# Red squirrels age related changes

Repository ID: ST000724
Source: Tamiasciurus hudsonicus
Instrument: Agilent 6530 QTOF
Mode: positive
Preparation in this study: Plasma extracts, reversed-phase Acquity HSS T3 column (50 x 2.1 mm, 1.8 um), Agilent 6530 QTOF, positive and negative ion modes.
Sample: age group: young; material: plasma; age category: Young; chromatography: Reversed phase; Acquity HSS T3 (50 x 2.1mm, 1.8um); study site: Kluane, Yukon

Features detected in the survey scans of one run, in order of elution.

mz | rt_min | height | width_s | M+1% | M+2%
301.216 | 21.70 | 3.5e3 | 3 | - | -
325.218 | 21.70 | 3.4e3 | 2 | - | -
340.284 | 21.70 | 2.8e3 | 3 | - | -
611.427 | 21.70 | 2.6e3 | 2 | - | -
323.268 | 21.71 | 3.7e3 | 2 | - | -
341.213 | 21.71 | 3.1e3 | 7 | - | -
167.082 | 21.71 | 2.2e3 | 3 | - | -
282.277 | 21.71 | 4.2e3 | 5 | - | -
518.324 | 21.71 | 2.9e3 | 4 | - | -
253.216 | 21.71 | 2.4e3 | 6 | - | -
293.210 | 21.72 | 9.6e3 | 4 | 21 | -
379.301 | 21.72 | 2.2e3 | 3 | - | -
505.279 | 21.73 | 2.6e3 | 4 | - | -
116.986 | 21.75 | 7.5e3 | 110 | - | -
551.243 | 21.75 | 2.5e3 | 3 | 58 | -
445.313 | 21.76 | 8.7e3 | 3 | - | -
140.961 | 21.76 | 3.8e3 | 29 | - | -
307.236 | 21.76 | 3.3e3 | 8 | - | -
249.182 | 21.77 | 3.6e3 | 5 | - | -
304.245 | 21.79 | 1.0e4 | 4 | - | -
371.179 | 21.79 | 4.2e3 | 2 | - | -
332.280 | 21.79 | 4.2e3 | 4 | - | -
595.415 | 21.79 | 3.8e3 | 3 | 35 | -
142.986 | 21.79 | 3.3e3 | 8 | - | -
256.086 | 21.79 | 2.3e3 | 3 | - | -
69.070 | 21.79 | 2.2e3 | 5 | - | -
395.275 | 21.79 | 2.1e3 | 4 | - | -
305.245 | 21.80 | 6.0e3 | 11 | 22 | -
318.259 | 21.80 | 3.9e3 | 4 | - | -
99.969 | 21.81 | 8.4e3 | 36 | - | -
140.994 | 21.81 | 7.9e3 | 34 | - | -
253.212 | 21.81 | 2.5e3 | 5 | - | -
145.955 | 21.81 | 9.4e3 | 39 | - | -
489.338 | 21.81 | 4.2e3 | 3 | - | -
286.273 | 21.81 | 4.0e3 | 4 | - | -
101.965 | 21.81 | 3.5e3 | 36 | - | -
369.378 | 21.81 | 2.3e3 | 4 | - | -
186.981 | 21.82 | 9.1e3 | 40 | - | -
339.263 | 21.83 | 4.6e3 | 3 | - | -
430.388 | 21.83 | 4.2e3 | 4 | 29 | -
416.373 | 21.83 | 3.7e3 | 6 | 40 | -
402.238 | 21.83 | 3.5e3 | 3 | - | -
239.133 | 21.84 | 8.3e3 | 3 | 13 | -
327.153 | 21.84 | 6.0e3 | 4 | 33 | -
316.284 | 21.84 | 5.5e3 | 4 | - | -
296.132 | 21.84 | 5.4e3 | 3 | - | -
533.366 | 21.84 | 3.4e3 | 4 | - | -
140.583 | 21.84 | 3.3e3 | 3 | - | -
394.328 | 21.84 | 3.2e3 | 4 | - | -
367.231 | 21.84 | 2.6e3 | 4 | - | -
301.214 | 21.84 | 2.2e3 | 4 | - | -
361.238 | 21.85 | 4.1e3 | 3 | - | -
347.225 | 21.85 | 4.0e3 | 3 | - | -
285.140 | 21.85 | 3.8e3 | 3 | - | -
439.307 | 21.85 | 2.6e3 | 2 | - | -
493.313 | 21.85 | 2.5e3 | 4 | - | -
357.224 | 21.86 | 4.8e3 | 5 | - | -
298.134 | 21.86 | 3.1e3 | 5 | - | -
161.096 | 21.86 | 2.1e3 | 4 | - | -
407.187 | 21.86 | 8.3e3 | 3 | - | -
540.306 | 21.86 | 6.7e3 | 3 | 37 | 26
589.264 | 21.86 | 5.2e3 | 3 | 31 | -
408.274 | 21.86 | 2.7e3 | 2 | - | -
400.376 | 21.86 | 2.4e3 | 3 | - | -
369.235 | 21.86 | 2.1e3 | 2 | - | -
748.418 | 21.87 | 9.6e3 | 3 | 51 | -
241.216 | 21.87 | 3.4e3 | 3 | - | -
278.639 | 21.87 | 3.0e3 | 3 | - | -
315.194 | 21.87 | 2.9e3 | 2 | - | -
448.162 | 21.87 | 2.7e3 | 3 | - | -
504.308 | 21.87 | 2.6e3 | 3 | 48 | -
577.391 | 21.87 | 2.1e3 | 2 | - | -
482.325 | 21.88 | 6.2e3 | 2 | 32 | -
444.266 | 21.88 | 2.9e3 | 5 | - | -
581.395 | 21.91 | 2.5e3 | 3 | - | -
210.145 | 21.91 | 2.3e3 | 4 | - | -
579.342 | 21.91 | 7.2e3 | 5 | 80 | -
410.312 | 21.91 | 6.5e3 | 5 | 36 | -
103.039 | 21.91 | 5.6e3 | 3 | - | -
433.187 | 21.91 | 3.8e3 | 4 | - | -
806.368 | 21.91 | 3.1e3 | 3 | - | -
301.275 | 21.91 | 3.1e3 | 4 | - | -
167.238 | 21.91 | 2.5e3 | 3 | - | -
279.291 | 21.92 | 9.4e3 | 4 | 25 | -
817.362 | 21.92 | 9.0e3 | 4 | 46 | 29
516.352 | 21.92 | 8.8e3 | 4 | - | -
464.203 | 21.92 | 8.8e3 | 4 | 31 | -
455.313 | 21.92 | 8.2e3 | 4 | 36 | -
795.882 | 21.92 | 5.0e3 | 4 | - | -
804.391 | 21.92 | 4.9e3 | 3 | 55 | -
784.419 | 21.92 | 4.2e3 | 3 | - | -
594.817 | 21.92 | 3.1e3 | 3 | - | -
900.554 | 21.92 | 3.0e3 | 5 | 48 | 42
803.871 | 21.92 | 2.6e3 | 3 | - | -
804.871 | 21.92 | 2.5e3 | 3 | - | -
898.537 | 21.92 | 2.4e3 | 6 | - | -
74.146 | 21.92 | 2.2e3 | 4 | - | -
424.326 | 21.93 | 1.1e4 | 4 | - | -
823.383 | 21.93 | 9.6e3 | 4 | 45 | 24
835.338 | 21.93 | 2.3e3 | 4 | 48 | -
